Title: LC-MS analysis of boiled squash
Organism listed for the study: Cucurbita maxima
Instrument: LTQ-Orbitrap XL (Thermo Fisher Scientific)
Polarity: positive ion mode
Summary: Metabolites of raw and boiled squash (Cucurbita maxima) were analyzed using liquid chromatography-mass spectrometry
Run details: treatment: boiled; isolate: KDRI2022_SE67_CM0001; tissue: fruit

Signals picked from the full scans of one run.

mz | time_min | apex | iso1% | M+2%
413.180 | 20.14 | 3.5e5 | 17 | -
675.322 | 20.14 | 1.3e5 | 39 | -
356.191 | 20.14 | 1.2e5 | 17 | -
615.226 | 20.14 | 1.1e5 | 30 | -
431.191 | 20.14 | 1.1e5 | - | -
238.201 | 20.17 | 1.6e5 | 12 | -
638.302 | 20.17 | 7.6e4 | 25 | -
193.143 | 20.17 | 7.1e4 | - | -
480.168 | 20.17 | 6.6e4 | - | -
643.260 | 20.20 | 1.7e5 | 33 | -
632.273 | 20.20 | 1.6e5 | 35 | -
827.294 | 20.20 | 8.0e4 | - | -
225.148 | 20.20 | 7.0e4 | - | -
299.128 | 20.20 | 6.6e4 | - | -
582.296 | 20.20 | 6.2e4 | - | -
365.196 | 20.26 | 1.3e5 | - | -
495.197 | 20.26 | 1.2e5 | 26 | -
742.364 | 20.26 | 1.1e5 | 43 | -
369.191 | 20.26 | 7.4e4 | - | -
333.191 | 20.26 | 7.0e4 | - | -
634.083 | 20.29 | 9.3e4 | - | -
633.833 | 20.29 | 9.0e4 | - | -
434.202 | 20.29 | 8.3e4 | - | -
377.159 | 20.29 | 7.3e4 | - | -
476.306 | 20.29 | 7.3e4 | - | -
504.338 | 20.29 | 6.4e4 | - | -
166.086 | 20.31 | 2.9e5 | 7 | -
568.296 | 20.31 | 2.4e5 | 24 | -
389.155 | 20.31 | 2.3e5 | 16 | -
209.154 | 20.31 | 2.2e5 | - | -
345.144 | 20.31 | 1.2e5 | - | -
359.170 | 20.34 | 3.6e5 | 15 | -
354.145 | 20.34 | 1.0e5 | - | -
490.171 | 20.37 | 2.7e5 | 24 | -
351.216 | 20.40 | 4.9e5 | 21 | -
387.201 | 20.40 | 2.8e5 | 18 | -
659.327 | 20.40 | 2.4e5 | 32 | -
167.034 | 20.40 | 1.9e5 | - | -
149.023 | 20.40 | 1.7e5 | - | -
641.317 | 20.40 | 1.3e5 | 31 | -
676.354 | 20.40 | 1.3e5 | 32 | -
623.306 | 20.40 | 6.4e4 | - | -
238.071 | 20.43 | 1.9e5 | 12 | -
333.206 | 20.43 | 1.3e5 | 19 | -
398.202 | 20.43 | 8.6e4 | 15 | -
462.179 | 20.43 | 7.9e4 | - | -
363.165 | 20.43 | 7.3e4 | - | -
235.175 | 20.46 | 1.9e5 | - | -
189.980 | 20.46 | 1.7e5 | 5 | -
225.112 | 20.46 | 7.3e4 | - | -
235.169 | 20.46 | 6.7e4 | - | -
404.191 | 20.46 | 6.1e4 | - | -
438.169 | 20.49 | 9.0e4 | - | -
295.102 | 20.52 | 3.0e5 | 13 | -
440.249 | 20.52 | 2.9e5 | 19 | -
417.173 | 20.52 | 2.6e5 | 18 | -
263.149 | 20.52 | 1.5e5 | - | -
1007.507 | 20.52 | 1.1e5 | 108 | -
395.191 | 20.52 | 9.9e4 | - | -
419.149 | 20.52 | 7.6e4 | - | -
806.402 | 20.52 | 7.6e4 | - | -
225.059 | 20.52 | 7.2e4 | - | -
217.073 | 20.52 | 7.1e4 | - | -
259.081 | 20.52 | 6.5e4 | - | -
1003.465 | 20.52 | 6.1e4 | 48 | -
681.277 | 20.54 | 2.0e5 | 30 | -
235.187 | 20.54 | 1.3e5 | - | -
248.113 | 20.54 | 1.3e5 | - | -
722.354 | 20.54 | 7.3e4 | 116 | -
349.139 | 20.54 | 6.4e4 | - | -
345.144 | 20.54 | 6.0e4 | - | -
321.148 | 20.57 | 1.2e5 | - | -
366.206 | 20.57 | 1.0e5 | - | -
653.282 | 20.63 | 1.3e5 | 39 | 24
491.461 | 20.63 | 1.2e5 | - | -
491.260 | 20.63 | 9.3e4 | - | -
491.661 | 20.63 | 8.9e4 | - | -
614.074 | 20.63 | 8.3e4 | - | -
613.823 | 20.63 | 8.1e4 | 69 | -
469.181 | 20.66 | 4.2e5 | 20 | -
486.208 | 20.66 | 2.0e5 | - | -
379.139 | 20.66 | 7.7e4 | - | -
763.206 | 20.66 | 7.0e4 | 27 | -
595.166 | 20.69 | 1.0e5 | - | -
829.350 | 20.75 | 3.5e5 | 36 | 10
235.176 | 20.75 | 1.5e5 | - | -
448.181 | 20.75 | 1.2e5 | 25 | -
243.134 | 20.75 | 9.5e4 | - | -
1195.529 | 20.75 | 9.4e4 | 132 | -
816.292 | 20.75 | 8.5e4 | - | -
465.208 | 20.75 | 6.5e4 | - | -
625.176 | 20.77 | 1.8e5 | 29 | -
492.244 | 20.77 | 1.6e5 | 22 | -
793.216 | 20.77 | 1.3e5 | 42 | -
225.148 | 20.77 | 1.2e5 | 14 | -
349.201 | 20.80 | 5.7e5 | 21 | -
546.291 | 20.80 | 4.5e5 | 32 | -
529.264 | 20.80 | 3.7e5 | 26 | -
537.171 | 20.80 | 1.1e5 | 27 | -
367.211 | 20.80 | 9.2e4 | - | -
550.192 | 20.80 | 8.8e4 | 30 | -
551.246 | 20.80 | 6.7e4 | - | -
316.223 | 20.80 | 6.5e4 | - | -
144.982 | 20.82 | 3.7e5 | - | -
520.181 | 20.82 | 2.8e5 | 31 | -
615.226 | 20.82 | 8.7e4 | 28 | -
391.196 | 20.82 | 6.4e4 | - | -
206.081 | 20.85 | 4.6e5 | 9 | -
385.160 | 20.85 | 3.8e5 | 14 | 5
269.102 | 20.85 | 7.4e4 | - | -
622.328 | 20.88 | 2.3e5 | 111 | -
248.113 | 20.88 | 1.1e5 | - | -
326.181 | 20.88 | 8.2e4 | - | -
218.102 | 20.91 | 2.7e5 | 9 | -
681.149 | 20.91 | 9.0e4 | - | -
851.185 | 20.91 | 8.0e4 | - | -
393.154 | 20.94 | 3.6e5 | 18 | -
690.297 | 20.94 | 3.2e5 | 32 | -
511.217 | 20.94 | 1.4e5 | 25 | -
375.144 | 20.94 | 1.1e5 | - | -
493.207 | 20.94 | 6.8e4 | - | -
405.188 | 20.96 | 2.1e5 | 18 | -
991.480 | 20.96 | 1.4e5 | 59 | 18
1001.515 | 20.96 | 1.3e5 | 106 | -
400.233 | 20.99 | 4.3e5 | 20 | -
428.264 | 20.99 | 4.0e5 | 23 | -
414.233 | 20.99 | 1.3e5 | 17 | -
492.244 | 20.99 | 1.3e5 | - | -
662.302 | 20.99 | 9.6e4 | 32 | -
303.159 | 20.99 | 6.2e4 | - | -
542.259 | 20.99 | 6.1e4 | - | -
748.302 | 21.04 | 2.5e5 | 36 | -
731.276 | 21.04 | 2.1e5 | 39 | -
551.212 | 21.04 | 7.5e4 | - | -
183.092 | 21.07 | 2.8e5 | - | -
235.186 | 21.07 | 1.2e5 | - | -
546.291 | 21.07 | 1.1e5 | 19 | -
762.355 | 21.07 | 7.6e4 | 31 | -
219.101 | 21.10 | 1.4e5 | - | -
367.211 | 21.10 | 9.5e4 | - | -
540.244 | 21.10 | 9.2e4 | 30 | -
931.963 | 21.10 | 6.3e4 | 137 | -
408.223 | 21.13 | 3.1e5 | 18 | -
209.154 | 21.13 | 2.4e5 | 10 | -
398.202 | 21.13 | 1.8e5 | 17 | -
363.165 | 21.13 | 1.8e5 | 17 | -
143.070 | 21.13 | 1.6e5 | - | -
211.133 | 21.13 | 1.0e5 | - | -
225.148 | 21.16 | 4.4e5 | 12 | -
432.259 | 21.16 | 1.3e5 | 22 | -
409.183 | 21.16 | 1.2e5 | - | -
205.122 | 21.16 | 7.3e4 | - | -
544.275 | 21.19 | 1.4e5 | 29 | -
365.196 | 21.19 | 1.4e5 | - | -
385.185 | 21.19 | 1.2e5 | - | -
147.044 | 21.21 | 1.6e5 | - | -
460.181 | 21.21 | 1.2e5 | 15 | -
352.160 | 21.21 | 1.0e5 | - | -
281.102 | 21.21 | 8.6e4 | - | -
681.277 | 21.24 | 1.0e5 | 41 | -
708.344 | 21.27 | 4.3e5 | 31 | -
673.307 | 21.27 | 3.6e5 | 40 | -
691.317 | 21.27 | 3.5e5 | 36 | -
657.312 | 21.27 | 3.1e5 | 31 | 8
683.292 | 21.27 | 1.8e5 | 34 | 7
581.816 | 21.27 | 1.2e5 | 56 | -
674.338 | 21.27 | 1.2e5 | 32 | -
449.192 | 21.27 | 1.0e5 | 18 | -
394.243 | 21.27 | 7.2e4 | - | -
218.102 | 21.30 | 2.7e5 | 9 | -
389.217 | 21.33 | 2.8e5 | 19 | -
429.209 | 21.33 | 1.2e5 | 26 | -
452.285 | 21.33 | 1.0e5 | 25 | -
550.249 | 21.33 | 7.7e4 | - | -
243.123 | 21.36 | 5.6e5 | 12 | -
207.102 | 21.36 | 4.5e5 | 14 | -
450.233 | 21.36 | 1.5e5 | - | -
405.175 | 21.36 | 1.1e5 | - | -
165.091 | 21.36 | 1.0e5 | - | -
207.138 | 21.36 | 9.4e4 | - | -
495.183 | 21.36 | 7.4e4 | 30 | -
518.259 | 21.36 | 6.7e4 | - | -
490.228 | 21.36 | 6.6e4 | - | -
222.065 | 21.36 | 6.4e4 | - | -
427.157 | 21.39 | 2.4e5 | 21 | -
1012.499 | 21.39 | 1.4e5 | 102 | -
511.282 | 21.39 | 1.1e5 | 44 | -
378.045 | 21.39 | 6.7e4 | - | -
235.187 | 21.42 | 1.2e5 | - | -
235.169 | 21.42 | 6.8e4 | - | -
665.282 | 21.47 | 1.7e5 | 35 | -
235.186 | 21.53 | 2.0e5 | - | -
227.164 | 21.58 | 6.7e4 | - | -
407.167 | 21.61 | 3.3e5 | 18 | -
430.243 | 21.61 | 2.7e5 | 24 | -
402.212 | 21.61 | 1.5e5 | 20 | -
1002.504 | 21.61 | 8.3e4 | 106 | -
460.181 | 21.61 | 8.2e4 | - | -
343.117 | 21.67 | 1.7e5 | 20 | -
683.292 | 21.67 | 1.6e5 | 45 | -
